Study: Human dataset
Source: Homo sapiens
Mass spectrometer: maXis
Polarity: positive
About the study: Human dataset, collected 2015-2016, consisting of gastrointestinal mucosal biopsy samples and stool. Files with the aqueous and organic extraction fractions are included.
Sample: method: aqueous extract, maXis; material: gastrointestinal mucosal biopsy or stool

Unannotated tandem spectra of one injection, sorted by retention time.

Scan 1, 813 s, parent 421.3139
57.044, int 11
86.973, int 9
92.945, int 9
111.137, int 7
113.006, int 7
121.034, int 12
121.123, int 8
139.069, int 8
141.024, int 8
149.026, int 39
150.029, int 8
152.990, int 8
169.029, int 20
175.146, int 7
185.021, int 8
191.105, int 8
202.034, int 10
202.931, int 8
203.016, int 8
209.156, int 7
215.181, int 8
227.039, int 8
251.046, int 7
271.211, int 8
309.185, int 22
333.157, int 8
336.245, int 8
349.211, int 7
352.115, int 8
365.249, int 34
366.254, int 19
376.222, int 8
383.177, int 8
419.279, int 8
419.349, int 7
421.314, int 100

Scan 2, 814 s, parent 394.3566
94.077, int 1
98.962, int 1
102.091, int 1
114.096, int 1
122.035, int 1
129.023, int 1
133.953, int 1
134.099, int 13
135.105, int 1
149.030, int 4
150.038, int 1
153.103, int 1
157.992, int 2
159.081, int 1
173.014, int 1
177.028, int 1
184.095, int 1
184.891, int 1
185.024, int 1
187.120, int 1
199.009, int 1
217.199, int 1
227.103, int 1
255.129, int 1
287.136, int 1
301.219, int 1
303.230, int 1
305.274, int 1
306.041, int 1
322.259, int 4
323.270, int 7
324.279, int 1
339.220, int 1
358.111, int 1
379.229, int 1
394.356, int 100

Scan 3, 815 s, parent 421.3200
98.972, int 8
105.073, int 11
113.003, int 8
143.978, int 7
149.026, int 11
150.039, int 10
155.001, int 8
157.037, int 10
159.001, int 9
163.115, int 7
167.051, int 8
169.026, int 11
175.000, int 9
177.012, int 7
182.983, int 8
196.022, int 10
196.072, int 7
213.062, int 9
215.106, int 7
217.137, int 8
275.293, int 7
296.741, int 8
304.190, int 7
309.192, int 7
341.215, int 9
346.171, int 8
360.226, int 8
365.253, int 33
366.260, int 7
375.142, int 7
376.256, int 7
377.243, int 7
379.277, int 9
390.068, int 9
390.158, int 7
421.321, int 100

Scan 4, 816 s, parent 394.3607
134.101, int 19
135.104, int 2
322.263, int 4
323.270, int 5
324.274, int 1
394.361, int 100

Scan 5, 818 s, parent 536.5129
121.104, int 4
250.258, int 25
256.267, int 7
262.259, int 100
263.259, int 34
264.275, int 21
265.282, int 4
280.269, int 29
281.273, int 8
282.288, int 5
363.177, int 6
419.243, int 4
518.502, int 4

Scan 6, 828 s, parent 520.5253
119.107, int 6
121.115, int 7
135.125, int 8
149.037, int 7
151.115, int 7
165.136, int 6
166.992, int 7
182.987, int 7
190.907, int 11
195.031, int 7
197.024, int 8
197.203, int 6
202.129, int 6
230.013, int 6
250.262, int 37
251.055, int 9
251.269, int 10
252.275, int 22
253.290, int 7
263.261, int 7
264.278, int 100
265.278, int 23
268.275, int 19
282.290, int 17
283.296, int 9
288.325, int 7
307.159, int 6
347.193, int 7
361.008, int 7
364.180, int 11
385.327, int 8
400.067, int 6
427.958, int 7
437.909, int 10
459.172, int 7
518.081, int 6

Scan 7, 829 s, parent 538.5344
252.277, int 13
264.277, int 100
265.281, int 25
282.289, int 16
283.290, int 5

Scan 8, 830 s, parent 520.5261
196.938, int 4
197.022, int 6
250.262, int 18
252.278, int 16
264.278, int 100
265.283, int 22
269.267, int 5
282.291, int 18
284.294, int 4
351.261, int 4
363.187, int 6
473.389, int 5
490.513, int 5

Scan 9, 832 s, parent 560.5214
74.966, int 8
109.122, int 11
111.123, int 8
121.074, int 12
163.157, int 11
180.984, int 10
191.940, int 10
198.951, int 14
217.133, int 11
235.155, int 11
245.244, int 8
250.958, int 8
252.961, int 8
259.138, int 12
264.287, int 12
277.268, int 10
295.133, int 12
295.980, int 14
305.303, int 13
307.279, int 9
328.996, int 9
361.168, int 9
367.199, int 14
379.176, int 8
394.299, int 10
405.165, int 8
423.071, int 9
439.063, int 10
470.430, int 9
483.279, int 9
503.415, int 8
519.486, int 9
557.184, int 12
558.480, int 13
558.510, int 16
560.519, int 100

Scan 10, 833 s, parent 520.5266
250.264, int 6
252.277, int 19
264.277, int 100
265.280, int 26
282.288, int 24
283.291, int 8

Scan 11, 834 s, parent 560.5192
111.083, int 7
114.099, int 9
132.877, int 6
141.167, int 5
163.096, int 8
185.142, int 7
189.169, int 7
211.000, int 6
233.196, int 7
261.132, int 6
262.266, int 7
264.285, int 10
267.287, int 8
278.259, int 5
287.098, int 6
298.145, int 6
307.114, int 6
313.094, int 7
345.158, int 6
347.151, int 6
363.184, int 8
374.160, int 5
403.222, int 8
425.421, int 7
429.239, int 7
445.312, int 5
450.427, int 7
487.162, int 5
494.026, int 5
513.432, int 5
515.249, int 7
552.370, int 8
557.277, int 5
557.470, int 6
557.615, int 6
560.522, int 100

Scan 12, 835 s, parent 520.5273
252.277, int 14
264.278, int 100
265.282, int 20
282.291, int 16
283.294, int 4

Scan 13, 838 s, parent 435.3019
94.998, int 11
95.085, int 10
98.989, int 9
111.087, int 9
112.958, int 8
113.004, int 99
113.044, int 8
121.032, int 7
121.076, int 9
122.102, int 8
131.119, int 9
149.022, int 8
149.051, int 9
149.107, int 7
150.036, int 10
165.092, int 10
169.031, int 100
170.037, int 20
171.001, int 8
171.167, int 10
175.157, int 11
194.106, int 10
205.205, int 8
209.058, int 10
234.129, int 8
258.870, int 7
269.127, int 10
272.145, int 9
277.305, int 8
304.165, int 10
320.136, int 10
337.260, int 8
346.215, int 11
347.322, int 7
366.293, int 7
433.368, int 9

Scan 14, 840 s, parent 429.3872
121.068, int 7
137.098, int 8
149.102, int 5
159.125, int 5
163.118, int 12
164.089, int 15
164.116, int 5
165.097, int 100
166.102, int 12
173.102, int 5
173.142, int 5
177.097, int 13
178.105, int 6
187.154, int 5
191.114, int 14
201.135, int 7
203.108, int 4
203.148, int 6
205.129, int 19
206.134, int 5
219.149, int 14
233.160, int 6
247.180, int 6
289.227, int 4
414.377, int 5
429.391, int 9

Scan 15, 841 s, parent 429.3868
109.107, int 5
122.074, int 5
136.096, int 6
136.130, int 5
137.069, int 7
137.098, int 11
149.101, int 15
162.070, int 7
163.075, int 8
163.118, int 11
164.091, int 23
164.121, int 6
165.097, int 100
166.105, int 8
167.103, int 5
177.095, int 14
177.136, int 7
178.102, int 7
187.119, int 6
191.112, int 23
201.174, int 6
205.130, int 26
206.133, int 5
215.152, int 7
219.146, int 9
219.177, int 6
230.161, int 5
233.161, int 7
247.185, int 5
248.189, int 5
261.193, int 6
275.214, int 7
290.232, int 5
331.280, int 9
427.353, int 7
429.382, int 20

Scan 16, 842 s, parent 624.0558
478.007, int 6
540.025, int 14
558.031, int 6
622.051, int 100

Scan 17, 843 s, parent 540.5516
252.277, int 16
256.273, int 6
264.278, int 100
265.281, int 24
266.289, int 6
282.289, int 14
283.292, int 5
284.304, int 6
522.542, int 6

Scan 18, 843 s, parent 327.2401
116.058, int 11
123.048, int 7
124.093, int 8
139.083, int 10
141.044, int 9
149.139, int 7
158.979, int 9
170.167, int 7
174.996, int 8
175.156, int 10
185.039, int 8
195.201, int 10
201.187, int 8
202.070, int 11
205.869, int 8
214.226, int 7
216.103, int 7
217.893, int 7
220.226, int 13
222.168, int 9
228.902, int 7
233.900, int 8
239.131, int 7
241.198, int 10
242.159, int 7
256.269, int 9
261.907, int 9
271.061, int 11
282.202, int 9
284.310, int 11
286.146, int 8
309.184, int 7
312.342, int 7
325.215, int 18
325.338, int 8
327.241, int 100

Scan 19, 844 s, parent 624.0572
393.982, int 4
456.003, int 4
478.008, int 6
540.024, int 15
558.035, int 8
622.051, int 100

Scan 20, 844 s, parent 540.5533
252.278, int 15
256.272, int 7
264.278, int 100
265.281, int 25
266.290, int 8
282.289, int 13
284.303, int 7
522.542, int 8

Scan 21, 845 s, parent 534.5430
252.277, int 13
264.278, int 100
278.296, int 5
282.290, int 30
307.119, int 5
520.535, int 4

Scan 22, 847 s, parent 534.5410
252.277, int 21
256.276, int 5
264.276, int 100
278.296, int 5
282.290, int 15
363.192, int 4
520.521, int 8

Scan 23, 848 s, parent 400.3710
95.088, int 11
106.073, int 12
109.104, int 8
155.091, int 12
157.100, int 8
158.123, int 12
171.048, int 11
172.141, int 8
175.986, int 8
189.131, int 17
189.174, int 10
191.038, int 12
203.145, int 7
226.138, int 8
244.185, int 8
246.198, int 9
247.212, int 9
259.090, int 9
271.221, int 8
276.279, int 8
285.265, int 8
285.998, int 8
286.270, int 8
288.207, int 8
311.222, int 9
317.290, int 10
332.948, int 8
335.321, int 8
345.235, int 13
355.210, int 8
370.325, int 8
385.347, int 10
386.358, int 15
396.980, int 10
398.370, int 9
400.370, int 100

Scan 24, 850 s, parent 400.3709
121.107, int 6
124.093, int 8
132.987, int 6
133.093, int 7
134.992, int 6
140.997, int 6
142.028, int 8
158.104, int 10
161.062, int 6
165.975, int 7
169.114, int 6
170.041, int 6
172.138, int 7
177.132, int 8
181.075, int 8
181.123, int 6
209.193, int 9
219.969, int 5
229.935, int 6
231.182, int 8
247.941, int 6
249.226, int 7
250.181, int 5
277.199, int 6
281.131, int 6
285.272, int 7
299.132, int 7
312.121, int 5
317.804, int 6
338.986, int 7
356.322, int 8
359.003, int 8
359.191, int 7
385.354, int 9
398.316, int 9
400.373, int 100

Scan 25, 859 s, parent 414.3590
105.052, int 6
119.080, int 12
132.996, int 5
136.048, int 5
153.047, int 5
161.068, int 9
162.083, int 7
172.106, int 6
173.040, int 6
173.119, int 8
219.090, int 5
229.962, int 6
237.068, int 5
241.969, int 6
245.183, int 6
246.176, int 8
247.197, int 7
265.070, int 6
279.085, int 5
286.206, int 6
299.141, int 7
316.128, int 6
320.127, int 7
326.198, int 7
327.193, int 6
350.334, int 6
351.816, int 8
367.314, int 9
371.193, int 6
375.038, int 8
395.290, int 16
396.271, int 6
396.310, int 6
406.769, int 6
412.365, int 5
414.357, int 100

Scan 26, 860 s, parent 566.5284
236.230, int 31
237.233, int 8
252.258, int 23
254.238, int 5
264.258, int 100
265.261, int 23
266.291, int 5
282.270, int 22
283.273, int 6
284.280, int 6
312.318, int 5
549.524, int 5

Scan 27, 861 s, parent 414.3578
91.053, int 6
116.046, int 7
121.008, int 7
164.097, int 6
167.102, int 6
172.105, int 12
177.072, int 7
181.946, int 8
183.174, int 6
184.877, int 5
189.117, int 7
189.137, int 6
192.131, int 7
200.989, int 5
203.123, int 7
213.014, int 6
219.135, int 6
222.096, int 7
239.096, int 5
246.186, int 5
286.223, int 8
300.146, int 5
301.132, int 5
301.283, int 5
316.104, int 5
348.966, int 6
349.301, int 6
349.330, int 7
350.330, int 8
369.340, int 7
373.189, int 5
396.738, int 6
397.261, int 5
406.862, int 7
412.293, int 9
414.357, int 100

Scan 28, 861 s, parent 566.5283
123.112, int 5
236.228, int 17
237.234, int 5
252.261, int 6
254.235, int 6
264.260, int 100
265.263, int 18
282.270, int 15
283.274, int 8
442.354, int 4
548.512, int 5

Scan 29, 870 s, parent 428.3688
103.946, int 5
135.112, int 5
145.019, int 4
145.096, int 5
153.011, int 4
156.140, int 5
156.973, int 6
158.951, int 4
165.092, int 7
172.080, int 4
187.131, int 4
190.081, int 5
205.157, int 5
261.021, int 5
270.983, int 6
289.816, int 4
293.874, int 6
295.751, int 5
301.183, int 4
303.981, int 5
308.154, int 5
309.124, int 4
342.193, int 5
343.208, int 5
357.198, int 4
384.216, int 4
385.144, int 6
394.034, int 6
406.673, int 5
412.355, int 8
413.341, int 4
425.424, int 5
426.203, int 4
426.273, int 6
426.355, int 8
428.367, int 100

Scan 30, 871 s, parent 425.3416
74.900, int 31
115.955, int 33
148.971, int 37
149.093, int 40
151.082, int 37
158.994, int 39
163.065, int 26
167.000, int 25
167.095, int 26
173.002, int 26
184.983, int 30
186.995, int 31
209.122, int 34
215.015, int 35
227.035, int 29
234.831, int 34
246.171, int 30
252.053, int 32
253.070, int 25
255.168, int 34
256.300, int 48
278.969, int 30
313.248, int 46
331.262, int 29
335.144, int 30
337.225, int 29
339.181, int 30
345.193, int 32
353.152, int 31
367.074, int 27
369.240, int 27
383.013, int 30
412.332, int 32
421.819, int 30
422.318, int 30
425.346, int 100

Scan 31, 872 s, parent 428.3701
114.122, int 6
147.073, int 7
155.029, int 6
155.081, int 5
165.120, int 5
175.074, int 6
191.922, int 5
197.011, int 8
202.085, int 6
219.166, int 7
238.052, int 4
239.044, int 6
239.141, int 6
245.015, int 5
248.212, int 6
249.121, int 5
260.078, int 5
267.100, int 7
277.057, int 5
293.196, int 6
294.924, int 5
295.290, int 6
312.119, int 6
313.118, int 5
315.147, int 5
321.292, int 5
327.208, int 5
338.310, int 5
339.185, int 6
372.179, int 6
381.257, int 5
385.214, int 7
412.320, int 5
425.440, int 5
426.342, int 10
428.367, int 100

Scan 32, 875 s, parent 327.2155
55.046, int 12
98.957, int 9
115.960, int 17
136.059, int 15
153.127, int 10
157.167, int 10
158.095, int 10
159.960, int 11
163.140, int 10
175.144, int 11
177.126, int 10
184.999, int 10
187.103, int 10
194.872, int 11
197.070, int 9
201.119, int 8
210.876, int 10
212.095, int 9
215.879, int 8
222.093, int 8
229.151, int 8
234.889, int 9
236.885, int 9
239.142, int 7
241.141, int 9
243.896, int 7
253.149, int 9
261.870, int 8
261.892, int 12
280.156, int 8
282.132, int 9
286.173, int 9
296.154, int 9
297.150, int 11
301.069, int 8
327.215, int 100

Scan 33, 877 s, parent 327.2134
115.960, int 9
116.966, int 8
132.947, int 11
135.964, int 9
136.059, int 12
138.044, int 9
148.017, int 10
153.006, int 10
156.132, int 8
157.085, int 8
158.951, int 10
161.963, int 11
165.150, int 12
179.997, int 11
185.089, int 10
193.871, int 9
202.861, int 13
215.882, int 9
220.857, int 10
224.133, int 16
228.877, int 8
233.888, int 25
234.889, int 8
243.878, int 8
244.741, int 10
253.898, int 11
256.245, int 8
256.882, int 9
266.136, int 9
282.880, int 9
283.138, int 8
289.221, int 10
324.914, int 12
325.122, int 10
325.196, int 21
327.215, int 100

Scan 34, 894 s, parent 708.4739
153.052, int 10
166.091, int 11
243.157, int 12
321.853, int 10
354.941, int 12
363.149, int 11
374.762, int 13
383.127, int 13
401.122, int 13
414.176, int 10
439.180, int 36
493.206, int 11
493.541, int 10
495.163, int 14
495.240, int 92
496.185, int 12
496.241, int 34
535.187, int 11
551.301, int 83
551.386, int 12
552.238, int 13
552.299, int 56
552.368, int 12
553.313, int 16
558.618, int 11
607.353, int 46
607.682, int 11
608.360, int 27
609.363, int 16
639.356, int 10
653.440, int 14
663.417, int 100
664.422, int 71
665.431, int 16
665.830, int 11
706.506, int 15

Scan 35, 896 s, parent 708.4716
107.957, int 4
177.117, int 7
224.057, int 5
246.085, int 6
247.193, int 5
251.033, int 7
277.972, int 5
349.008, int 5
379.870, int 5
439.179, int 11
440.181, int 7
460.893, int 7
463.846, int 5
495.172, int 5
495.242, int 73
495.309, int 5
496.237, int 28
496.302, int 4
497.248, int 9
551.015, int 6
551.296, int 100
552.206, int 5
552.301, int 41
553.295, int 6
607.085, int 6
607.356, int 53
607.464, int 7
608.360, int 38
608.496, int 5
609.374, int 10
661.948, int 5
662.270, int 5
663.415, int 57
664.420, int 34
665.427, int 10
668.906, int 5

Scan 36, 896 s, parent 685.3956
190.895, int 13
271.142, int 8
303.203, int 7
325.203, int 6
354.971, int 8
384.132, int 6
409.807, int 7
497.252, int 4
519.268, int 7
554.126, int 4
554.515, int 4
569.371, int 8
619.459, int 5
682.391, int 6
683.320, int 4
683.389, int 10
683.507, int 5
685.397, int 100

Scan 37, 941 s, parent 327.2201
126.967, int 12
149.018, int 13
158.188, int 14
158.959, int 20
167.859, int 10
174.866, int 10
187.215, int 14
189.116, int 11
192.870, int 9
195.989, int 10
201.885, int 11
202.872, int 11
204.029, int 11
207.877, int 13
210.874, int 13
214.867, int 12
215.880, int 27
222.859, int 11
233.846, int 10
233.894, int 22
238.870, int 12
239.153, int 10
240.870, int 21
243.877, int 14
245.879, int 9
246.874, int 15
251.900, int 13
255.201, int 13
256.250, int 10
258.875, int 20
263.879, int 11
265.117, int 10
283.192, int 9
311.194, int 11
325.196, int 10
327.221, int 100

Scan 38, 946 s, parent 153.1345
48.016, int 9
92.049, int 10
96.081, int 13
98.079, int 8
108.082, int 9
111.087, int 8
112.135, int 6
123.086, int 8
125.075, int 8
125.105, int 11
151.117, int 5
153.136, int 100

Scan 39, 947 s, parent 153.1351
96.078, int 9
97.086, int 10
98.085, int 10
111.095, int 10
112.093, int 11
123.088, int 10
125.105, int 22
126.105, int 8
135.085, int 7
137.105, int 9
140.100, int 9
144.083, int 7
153.136, int 100

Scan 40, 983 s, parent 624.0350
393.971, int 4
475.995, int 5
477.989, int 6
540.006, int 15
558.017, int 5
622.029, int 100
